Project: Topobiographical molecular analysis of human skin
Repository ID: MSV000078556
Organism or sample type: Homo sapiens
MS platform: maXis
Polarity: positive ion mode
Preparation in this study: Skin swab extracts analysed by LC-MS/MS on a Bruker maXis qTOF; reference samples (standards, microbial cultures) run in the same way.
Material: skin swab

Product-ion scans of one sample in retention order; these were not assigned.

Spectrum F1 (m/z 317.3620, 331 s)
105.0341:190 109.0655:75 141.1649:83 142.1300:72 149.0598:999 150.0627:205 151.0268:79 158.1014:68 159.9693:151 181.1543:68 191.0008:86 201.1502:75 211.0074:68 223.0621:65 225.0661:68 230.1909:83 240.2244:68 253.1925:133 264.2407:83 275.1353:72 280.2306:72 281.2400:79 297.3011:83 299.0570:79 299.1508:97 299.2046:111 300.0542:75 300.2625:75

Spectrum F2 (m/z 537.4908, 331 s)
109.0634:84 109.0987:77 114.9737:77 123.0760:73 125.0907:51 127.0737:103 141.0370:77 143.1069:84 151.1108:70 159.1130:84 167.9419:73 227.1231:73 258.2443:70 260.2516:84 275.2078:73 280.2236:999 281.2278:121 282.2712:84 315.1672:81 353.2346:73 405.7242:84 469.7607:73 473.2879:73 530.8770:107

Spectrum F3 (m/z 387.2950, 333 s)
109.1029:210 115.0547:200 117.0723:242 122.0946:221 127.1118:252 136.9226:231 141.0511:252 159.0787:242 159.1254:221 173.1814:200 176.0977:210 189.0849:221 201.1452:400 204.1416:221 227.1243:494 246.1964:210 288.0692:231 289.1398:231 292.1972:231 300.2072:210 323.1144:231 331.2103:221 341.1267:999 359.1389:799 360.0905:200 377.1539:242 385.2126:210 385.3399:273

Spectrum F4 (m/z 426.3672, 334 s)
127.1489:69 128.0730:61 129.0558:64 133.0861:361 134.0859:64 159.1154:61 171.1756:64 172.9408:107 177.1098:419 215.1979:123 221.1396:67 229.1182:64 259.2259:61 283.1710:240 305.1153:134 309.1711:61 320.2996:125 323.1212:240 328.0916:61 341.1290:395 342.1277:77 346.1277:155 359.1398:227 364.1444:179 377.1511:67 409.3146:999 410.3191:291 411.3239:134

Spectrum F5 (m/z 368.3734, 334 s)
102.0920:527 120.1033:555 129.0694:694 130.0674:610 133.0845:638 144.1327:555 145.0962:555 149.0891:555 149.1353:555 189.1330:638 199.9760:583 227.0914:555 239.1476:555 257.0937:472 321.0482:749 325.3174:610 349.2420:583 349.2997:527 351.2532:527 366.1398:999 366.2689:888

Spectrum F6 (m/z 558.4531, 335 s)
101.0363:210 109.1008:219 117.0852:193 126.0984:184 129.1033:202 137.9843:184 145.1034:184 161.1154:175 163.0695:175 177.1071:210 178.1113:193 201.1614:193 209.1286:184 222.9282:184 227.1124:175 265.1671:193 299.2642:184 303.2602:193 387.2451:175 426.1708:228 429.2752:237 439.1683:193 498.4757:175 501.3206:184 518.4876:184 538.8518:193 541.3956:999 542.4075:473

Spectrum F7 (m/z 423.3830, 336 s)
107.0814:69 111.0804:76 113.1075:86 134.9603:66 137.0936:97 156.0750:80 161.0952:66 164.1070:80 177.0859:83 211.1518:69 212.9294:124 229.9315:69 235.9272:90 239.2121:69 252.9270:66 262.1859:73 287.0511:76 320.2938:999 321.2978:436 322.3015:73 327.3502:73 341.1252:80 348.1080:69 385.2609:76 389.2555:66 409.3117:100 420.3279:152 421.3246:197

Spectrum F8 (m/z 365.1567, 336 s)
88.0195:339 109.1008:322 115.0696:322 179.1715:322 181.1034:390 182.0866:576 183.1210:423 191.0557:390 199.1730:965 200.1675:355 207.0322:322 209.1113:322 233.1472:322 238.0788:322 261.0282:322 264.0790:355 276.1287:322 282.2009:355 288.2177:390 305.2090:355 323.1154:525 325.1437:355 341.1309:762 344.1133:322 347.2353:339 359.1422:305 363.1568:999 363.2476:390

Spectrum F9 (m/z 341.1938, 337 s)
105.0329:125 105.0699:242 107.0474:211 110.0728:57 115.0526:107 128.0579:99 129.0681:65 132.0613:62 133.0642:286 135.0798:114 144.0539:75 145.0675:75 145.0962:60 157.0681:62 163.0753:200 173.0962:260 174.1026:156 174.9915:65 181.0660:60 191.1064:999 192.1072:135 193.1113:94 281.1499:57 293.1546:101 299.1667:83 317.1796:151 325.1445:276 326.1437:109

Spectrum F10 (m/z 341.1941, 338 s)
103.0527:57 105.0343:283 107.0493:73 117.0705:54 123.0738:54 130.0788:57 131.0511:57 133.0649:243 134.0657:82 135.0818:226 137.0965:54 145.0640:54 159.9663:80 161.0963:99 163.0754:393 173.0962:177 185.9948:57 191.0420:73 191.1065:999 192.1104:139 205.1884:59 228.0152:54 259.2455:68 282.2779:66 317.1786:120 323.1674:59 325.1449:193 326.1447:97

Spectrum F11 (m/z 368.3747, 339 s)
95.0485:194 103.0768:194 109.0999:194 129.0581:176 143.0843:352 163.0771:204 165.0864:194 165.1299:176 179.1431:204 202.1750:213 211.1662:185 217.1978:185 260.1072:176 277.2167:148 281.1565:204 282.2777:213 286.1019:185 288.2379:176 308.2929:157 327.0876:185 335.2048:194 351.2530:176 365.1427:139 366.1019:139 366.1381:999 366.2244:426

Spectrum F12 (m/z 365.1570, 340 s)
177.1679:627 208.1292:442 209.1516:442 243.1033:651 245.1058:488 251.1310:604 284.0844:488 295.2161:465 325.1524:488 358.1953:581 363.1577:999
